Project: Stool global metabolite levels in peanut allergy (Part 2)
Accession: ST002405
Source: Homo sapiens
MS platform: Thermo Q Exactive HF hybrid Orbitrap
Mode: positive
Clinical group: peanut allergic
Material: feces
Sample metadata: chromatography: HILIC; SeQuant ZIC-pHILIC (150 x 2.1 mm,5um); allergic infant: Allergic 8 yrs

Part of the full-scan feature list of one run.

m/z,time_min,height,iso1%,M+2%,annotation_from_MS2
176.0920,8.82,1.5e8,8,-,
203.1031,8.82,2.4e6,-,-,
188.0920,8.84,8.5e6,3,-,
216.0871,8.84,3.2e6,4,-,
177.0874,8.84,1.3e6,-,-,
258.0982,8.84,8.1e5,15,-,
174.1130,8.87,9.3e5,-,-,
258.0960,8.87,8.2e5,14,-,
189.1238,8.87,8.2e5,-,-,
152.0571,8.87,8.0e5,-,-,
104.0711,8.91,8.3e6,2,-,
147.0767,8.93,3.8e6,3,-,
164.0920,8.93,2.4e6,5,12,
86.0607,8.93,1.0e6,-,-,
160.0970,8.96,1.2e8,7,-,
230.1024,8.96,2.1e7,3,-,
141.0660,8.98,4.4e6,-,-,
168.0658,8.98,3.1e6,-,-,
351.1773,8.98,1.3e6,13,-,
351.1743,8.98,1.2e6,14,-,
118.0641,8.98,8.8e5,-,-,
223.1013,8.98,7.9e5,-,-,
130.0865,9.03,1.8e8,6,-,
170.0925,9.03,2.0e7,-,-,
206.1025,9.03,7.7e6,4,-,
84.0815,9.03,5.2e6,3,-,
118.1094,9.08,2.1e6,7,-,
130.1128,9.08,8.5e5,-,-,
339.1765,9.11,3.6e6,8,1,
118.0866,9.13,4.2e8,7,-,
72.0816,9.13,2.5e7,4,-,
339.1752,9.13,3.6e6,8,-,
246.1085,9.15,1.5e7,3,-,
124.1003,9.15,1.3e7,-,-,
146.0813,9.18,3.9e7,3,-,
218.1025,9.18,1.2e7,3,-,
118.0634,9.18,2.0e6,7,-,
119.0838,9.18,8.5e5,-,-,
155.0818,9.20,2.0e6,3,-,
217.1549,9.20,1.6e6,10,-,
230.1031,9.20,1.2e6,-,-,
133.0610,9.22,7.0e6,2,-,
115.0507,9.22,1.4e6,-,-,
200.0924,9.22,8.8e5,-,-,
116.0925,9.29,9.5e5,-,-,
337.1591,9.34,1.8e6,14,-,
337.1613,9.34,1.6e6,16,-,
203.1394,9.34,1.2e6,8,-,
116.0483,9.36,4.7e6,-,-,
148.0971,9.36,2.2e6,6,-,
231.1338,9.39,4.6e6,8,-,C10H19N2O4+
116.0934,9.39,4.5e6,5,-,
146.1498,9.39,8.1e5,-,-,
116.0710,9.42,8.4e8,7,-,
146.1176,9.42,1.7e8,7,-,
122.0847,9.42,4.2e7,-,-,
70.0659,9.42,1.3e7,-,-,
203.1399,9.42,1.3e6,7,-,
146.0857,9.44,8.0e5,-,-,
116.0850,9.44,7.9e5,-,-,
117.0683,9.47,2.0e6,-,-,
115.7742,9.47,8.4e5,-,-,
189.1237,9.51,3.9e6,6,-,
170.0925,9.54,4.2e7,3,-,
158.0927,9.54,8.2e6,3,-,
116.0485,9.54,3.7e6,-,-,
171.0959,9.54,1.2e6,-,-,
162.0765,9.54,1.1e6,-,-,
123.0444,9.56,8.5e5,-,-,
182.0813,9.59,9.7e7,7,-,
136.0760,9.59,3.7e6,5,-,
160.0970,9.61,4.7e7,4,-,
178.1076,9.61,8.1e6,4,-,C7H16NO4+
165.0549,9.61,3.9e6,4,-,
272.1137,9.61,1.6e6,11,-,C12H18NO6+
116.0490,9.61,1.2e6,-,-,
132.1023,9.64,2.5e6,3,-,
192.1087,9.64,2.2e6,-,-,
217.1551,9.64,1.6e6,7,-,
272.1115,9.64,1.5e6,12,-,C12H18NO6+
104.0711,9.66,1.1e7,2,-,
305.1328,9.66,9.9e5,16,-,
206.1029,9.66,9.5e5,-,-,
143.0819,9.66,8.8e5,-,-,
242.1126,9.66,7.9e5,-,-,
305.1354,9.69,1.2e6,13,-,
146.0815,9.71,9.5e7,6,-,
164.0921,9.71,4.0e6,4,-,
100.0763,9.73,2.6e6,-,-,
242.1145,9.73,8.7e5,9,11,
204.0869,9.75,3.3e7,3,1,C8H14NO5+
134.0814,9.75,2.6e7,2,-,
222.0973,9.75,2.4e7,-,-,
186.0764,9.75,3.5e6,-,-,
138.0553,9.75,1.7e6,4,-,C7H8NO2+
88.0764,9.75,1.1e6,-,-,
190.1439,9.77,1.9e7,4,-,
88.0763,9.77,9.7e5,-,-,
244.0795,9.82,1.8e7,-,-,
218.1138,9.85,1.6e6,9,-,
160.1692,9.87,2.4e6,-,-,
146.1492,9.87,1.4e6,-,-,
148.0969,9.89,9.6e5,-,-,
162.1124,9.92,3.7e7,5,-,
160.0982,9.92,4.2e6,-,-,
160.1699,9.94,3.7e6,8,-,
146.1491,9.94,2.6e6,-,-,
148.0428,9.94,1.7e6,-,-,
146.0868,9.94,1.2e6,18,-,
160.1333,9.97,8.0e8,9,-,C8H18NO2+
146.1177,9.97,5.6e8,8,-,
191.0739,9.97,2.5e6,-,-,
161.1307,9.97,1.3e6,17,17,
233.0642,9.97,8.3e5,-,-,
233.1132,10.00,2.7e7,3,-,
162.0760,10.00,5.2e6,6,-,
146.0856,10.00,2.8e6,8,-,
160.1713,10.00,1.4e6,21,-,
147.1150,10.00,1.0e6,8,-,
234.1154,10.03,8.3e5,10,-,
166.0533,10.06,4.1e7,3,2,
190.1075,10.06,1.2e7,3,-,
188.0358,10.06,8.6e5,-,-,
175.1079,10.11,1.6e7,4,-,
174.0763,10.11,9.1e6,4,-,
244.0796,10.11,3.1e6,-,-,
192.0868,10.13,8.2e6,2,-,
140.0344,10.13,6.3e6,4,-,
180.0869,10.13,2.3e6,-,-,
246.1086,10.18,3.8e7,3,1,
256.0818,10.18,3.2e6,6,-,
247.1112,10.18,1.4e6,22,-,
104.0711,10.22,5.4e7,4,-,
206.1027,10.28,9.7e5,7,-,
305.1352,10.30,9.7e5,12,-,
168.0770,10.32,1.1e7,3,-,
150.0764,10.32,2.6e6,2,3,
305.1331,10.32,1.2e6,10,-,
192.1233,10.32,9.8e5,-,-,
315.1555,10.32,9.0e5,12,-,
130.1595,10.37,7.8e5,-,-,
156.5872,10.39,2.6e7,13,-,
189.1236,10.39,1.2e7,4,-,
118.0867,10.39,6.0e6,2,-,
247.1292,10.39,2.0e6,4,-,
164.0921,10.39,1.9e6,3,-,
312.1667,10.39,1.7e6,9,-,C13H22N5O4+
212.0953,10.42,1.3e7,-,-,
148.0607,10.42,1.8e6,-,-,
176.0920,10.47,9.8e7,8,-,
310.1135,10.47,3.9e6,5,-,C11H20NO9+
90.0556,10.51,2.4e6,-,-,
134.0814,10.53,2.7e6,2,-,
228.1080,10.53,2.6e6,-,-,
176.1277,10.59,1.5e6,4,-,
233.0635,10.61,3.5e6,3,-,
177.5980,10.61,3.4e6,11,-,
148.0971,10.61,2.0e6,2,-,
205.1186,10.63,3.6e6,3,-,
239.1393,10.63,3.4e6,4,-,
241.1297,10.63,2.8e6,3,1,Anserine; C10H16N4O3 [M+H]+
260.1609,10.63,1.8e6,6,-,C11H22N3O4+
203.1393,10.70,1.0e7,-,-,
240.0869,10.70,2.6e6,4,-,
162.0763,10.72,5.6e6,3,-,
259.1292,10.72,1.3e6,5,-,
228.0983,10.72,9.2e5,5,-,C9H14N3O4+
114.0919,10.74,8.8e5,-,-,
146.0814,10.76,9.1e6,3,-,
272.1242,10.76,8.7e6,3,-,C11H18N3O5+
198.0975,10.76,6.3e6,2,-,
222.0975,10.76,4.3e6,3,-,
224.1131,10.76,4.1e6,3,-,
180.0869,10.76,3.1e6,3,-,
150.0587,10.76,1.4e6,4,-,C5H12NO2S+
236.1131,10.79,1.3e6,5,-,
229.1297,10.88,8.0e6,3,-,C9H17N4O3+
120.0659,10.90,1.6e8,5,-,
102.0555,10.90,1.3e7,1,-,
125.0762,10.90,7.0e6,-,-,
74.0608,10.90,3.5e6,2,-,
156.0769,10.95,7.2e7,6,-,
110.0717,10.95,4.1e6,3,-,
276.1192,10.95,1.8e6,6,-,C10H18N3O6+
245.1140,10.95,9.3e5,8,-,
249.1452,10.98,9.7e5,10,-,C10H21N2O5+
165.0881,11.00,2.3e7,-,-,
132.0658,11.00,6.9e6,2,-,
178.0591,11.00,2.0e6,-,-,
276.1197,11.00,1.6e6,8,-,
249.1438,11.00,1.1e6,9,-,C10H21N2O5+
305.1344,11.03,4.5e6,5,-,C12H21N2O7+
113.1078,11.03,1.2e6,2,-,
179.0740,11.03,9.2e5,-,-,C7H15O3S [M]+
132.0770,11.09,4.3e6,-,-,
159.0768,11.09,1.3e6,-,-,
90.0404,11.11,1.1e6,-,-,
90.0712,11.13,1.1e6,-,-,
90.0397,11.16,8.9e5,7,-,
90.0556,11.21,2.2e8,5,-,
94.0626,11.21,2.5e6,-,-,
129.0662,11.23,4.6e6,2,-,
90.0709,11.27,1.2e6,5,-,
259.1402,11.31,8.7e6,3,3,
217.1298,11.31,1.4e6,6,-,
335.0957,11.31,1.1e6,-,-,
224.1283,11.33,4.9e6,-,-,
239.1392,11.33,2.7e6,5,-,
335.0935,11.33,9.3e5,10,-,
212.0536,11.39,2.5e6,3,-,
244.2020,11.39,8.5e5,12,-,
190.0711,11.41,2.7e7,4,-,N-acetyl-dl-glutamic acid; C7H11NO5 [M+H]+
203.0527,11.41,1.2e7,3,-,
302.1348,11.41,5.4e6,4,-,C12H20N3O6+
172.0609,11.41,1.1e6,5,-,
180.0871,11.41,7.7e5,-,-,
206.1026,11.46,4.8e6,3,-,
169.0587,11.48,8.0e5,-,-,
147.0766,11.50,3.8e7,4,-,
146.0926,11.50,1.6e7,1,-,
226.0712,11.50,1.8e6,5,-,
189.1235,11.53,3.3e7,6,1,
148.0967,11.55,1.2e7,4,-,
225.1235,11.58,2.2e7,5,-,C11H17N2O3+
187.1809,11.58,1.4e6,-,-,
149.5793,11.58,1.3e6,-,-,
132.1023,11.58,1.3e6,-,-,
190.1188,11.61,6.9e6,3,1,
184.1083,11.61,5.7e6,3,-,
198.0974,11.61,4.3e6,-,-,
175.0715,11.63,9.3e7,6,-,
148.0278,11.63,8.6e5,-,-,
150.0761,11.71,4.9e6,4,-,C5H12NO4+
148.0279,11.71,1.5e6,6,-,
132.0771,11.71,1.0e6,-,-,
130.0500,11.73,2.8e7,2,-,
175.1076,11.73,2.1e7,3,-,
84.0451,11.73,1.1e7,-,-,
102.0555,11.73,7.9e6,2,-,
154.0744,11.73,2.7e6,-,-,
161.0923,11.73,1.8e6,-,-,
148.0605,11.75,3.5e8,6,1,glutamic acid; C5H9NO4 [M+H]+
171.0768,11.75,7.8e5,-,-,
176.1033,11.78,1.4e6,-,-,
148.0289,11.78,1.2e6,-,-,
134.0815,11.78,9.8e5,-,-,
264.1199,11.78,8.6e5,19,-,
280.1013,11.78,8.3e5,10,-,
176.0557,11.80,1.1e6,-,-,
264.1178,11.80,9.5e5,17,-,
104.0711,11.89,1.5e8,4,-,
87.0447,11.89,1.6e7,2,-,
86.0607,11.89,1.4e7,2,-,
188.0556,11.89,1.2e6,6,-,
118.0633,11.89,8.7e5,-,-,
212.0560,11.89,8.2e5,5,-,
434.1872,11.91,1.1e6,15,9,
118.1101,11.91,8.2e5,4,-,
69.0343,11.91,7.7e5,-,-,
118.0866,11.94,1.6e8,6,-,
101.0602,11.94,1.4e7,3,-,
100.0762,11.94,9.9e6,2,-,
434.1903,11.94,9.0e5,19,11,
134.0450,12.03,1.3e7,-,-,
148.0970,12.08,1.4e6,4,-,
255.1340,12.10,2.1e7,4,-,C12H19N2O4+
76.0401,12.10,1.9e7,2,-,
230.1865,12.10,1.1e7,4,-,
260.1244,12.10,1.7e6,6,2,C10H18N3O5+
266.1239,12.10,1.3e6,8,-,C10H20NO7+
106.0504,12.15,9.1e6,1,-,
365.1058,12.15,2.7e6,-,-,
156.0772,12.17,1.2e6,-,-,
110.0575,12.17,1.2e6,-,-,
219.0979,12.17,1.0e6,5,-,C8H15N2O5+
291.1189,12.20,8.9e5,10,-,
164.0920,12.25,3.5e6,3,-,C6H14NO4+
134.0815,12.25,1.6e6,3,-,
120.0659,12.27,1.0e6,-,-,C4H10NO3+
159.0766,12.29,2.8e7,4,-,
198.0851,12.29,1.1e7,-,-,
113.0714,12.29,2.1e6,3,-,
177.1003,12.29,1.2e6,5,-,
176.1032,12.31,1.6e8,7,1,
173.1651,12.42,1.7e7,-,-,
174.1687,12.48,1.2e6,-,-,
360.1500,12.50,1.0e7,4,-,
246.1563,12.50,2.7e6,3,-,C9H20N5O3+
132.1022,12.50,1.2e6,-,-,
365.1054,12.53,4.7e6,4,1,
244.1659,12.53,1.3e6,6,-,C11H22N3O3+
218.1501,12.57,3.1e6,3,-,
168.0293,12.59,6.3e7,8,1,
185.0560,12.59,2.5e6,3,-,
190.0114,12.59,1.5e6,3,-,
315.1551,12.66,1.9e7,8,-,C14H23N2O6+
134.0814,12.68,1.5e7,3,-,
148.0718,12.70,3.0e6,3,-,
116.0710,12.70,2.3e6,-,-,
253.1185,12.88,1.5e6,4,-,C12H17N2O4+
180.0871,12.88,1.2e6,3,-,
408.1657,12.97,3.6e6,7,1,
106.0868,12.97,1.2e6,-,-,
170.1654,12.97,1.1e6,-,-,
146.1541,13.06,2.9e6,4,-,
351.1764,13.08,4.5e6,4,-,C14H27N2O8+
329.1709,13.14,1.2e6,8,-,
218.1502,13.17,1.8e6,4,-,
232.1407,13.27,2.5e6,3,-,
133.0974,13.40,1.6e6,2,-,
247.1401,13.53,1.8e7,6,1,
219.1341,13.53,1.8e6,4,-,
142.1229,13.77,8.4e5,4,-,
86.0971,13.77,7.8e5,4,-,
159.1493,13.81,6.2e7,9,-,
246.1813,13.83,2.2e7,10,-,
202.1552,13.98,7.8e5,4,-,
132.1385,14.13,1.4e6,-,-,
236.1839,14.15,1.0e6,-,-,
234.0773,14.15,9.7e5,-,-,
161.1285,14.15,9.1e5,-,-,
205.1185,14.25,9.0e5,5,-,
131.1181,14.31,8.8e5,4,-,
145.1336,14.52,1.5e8,9,-,
128.1072,14.52,1.3e7,4,-,
146.1309,14.54,9.0e5,8,-,
226.1551,14.62,9.9e5,7,-,
90.0919,14.83,1.1e6,-,-,
152.1071,14.96,1.6e6,6,-,N-Methyltyramine; C9H13NO [M+H]+
86.0971,15.06,1.6e6,2,-,
76.0764,15.27,1.7e6,-,-,
120.1022,15.29,2.6e6,-,-,
234.0774,15.31,1.4e6,2,2,
236.1839,15.31,8.4e5,-,-,
123.5945,15.38,7.8e5,-,-,
92.0712,15.42,1.3e6,-,-,
117.1026,15.48,1.9e6,-,-,
100.0762,15.51,1.0e6,4,-,
106.0867,15.53,3.5e6,-,-,
131.1446,15.57,1.1e6,-,-,
72.0815,15.59,1.3e6,-,-,
131.0917,15.61,1.2e6,11,-,
131.0909,15.66,1.7e6,7,5,
104.1075,15.68,5.2e7,4,-,
72.0815,15.68,1.5e6,3,3,
131.1181,15.72,3.4e8,8,-,
114.0917,15.74,4.4e7,5,-,
131.1451,15.76,1.8e6,8,-,
74.0972,15.80,9.6e6,-,-,
132.1153,15.82,2.0e6,6,-,
131.1454,15.82,1.6e6,9,-,
131.0905,15.84,1.5e6,9,-,
131.1459,15.90,9.2e5,-,-,
131.1454,15.97,8.5e5,-,-,
90.0920,16.04,1.0e6,3,-,
130.6025,16.12,4.1e6,-,-,
260.1971,16.14,1.6e6,5,-,C12H26N3O3+
175.1443,16.16,8.8e6,5,-,
107.0497,16.18,8.2e5,-,-,
265.1119,16.25,4.3e6,3,1,C12H17N4OS+
203.1505,16.41,1.0e7,6,-,
122.0815,16.50,2.7e6,-,-,
238.1551,16.50,1.9e6,3,-,
223.1444,16.57,1.1e6,5,-,C12H19N2O2+
205.1549,16.70,5.1e6,5,1,C9H21N2O3+
144.9824,16.72,8.4e5,2,-,
138.0916,16.92,1.4e6,3,-,
121.0652,16.92,1.2e6,-,-,
298.1875,16.92,8.6e5,5,-,
88.0764,16.92,7.9e5,2,-,
151.6257,17.03,1.2e7,19,-,
213.1235,17.07,2.0e6,4,-,
209.1289,17.20,7.8e5,5,-,
239.1391,17.32,8.5e6,8,-,
189.1599,17.32,7.1e6,6,-,
204.1346,17.45,1.3e6,4,-,
115.0870,17.55,3.5e6,2,-,
155.0793,17.55,2.1e6,2,-,
116.0710,17.57,1.4e7,-,-,
177.0872,17.57,1.2e6,3,-,
133.0974,17.59,4.6e7,6,-,
185.1399,17.64,2.6e6,4,-,C8H17N4O+
191.1392,17.66,2.0e6,3,1,
246.1813,18.06,4.1e6,4,-,
90.0920,18.17,8.2e5,2,-,
161.1286,18.21,5.9e6,5,-,
319.1613,18.32,3.2e6,4,1,
120.1023,18.36,1.1e6,-,-,
189.1349,18.43,1.2e6,2,2,
128.9538,18.58,1.7e6,-,-,
303.1552,18.58,9.7e5,6,-,
112.0874,18.78,1.1e6,2,-,
72.0816,18.90,1.3e7,-,-,
86.0971,18.90,3.0e6,3,-,
212.0951,19.23,1.2e7,-,-,
130.0864,19.29,1.8e7,4,-,
147.1129,19.31,1.2e8,7,-,
169.0949,19.31,5.9e6,3,-,
191.1027,19.31,3.1e6,-,-,
191.0770,19.33,1.0e6,-,-,
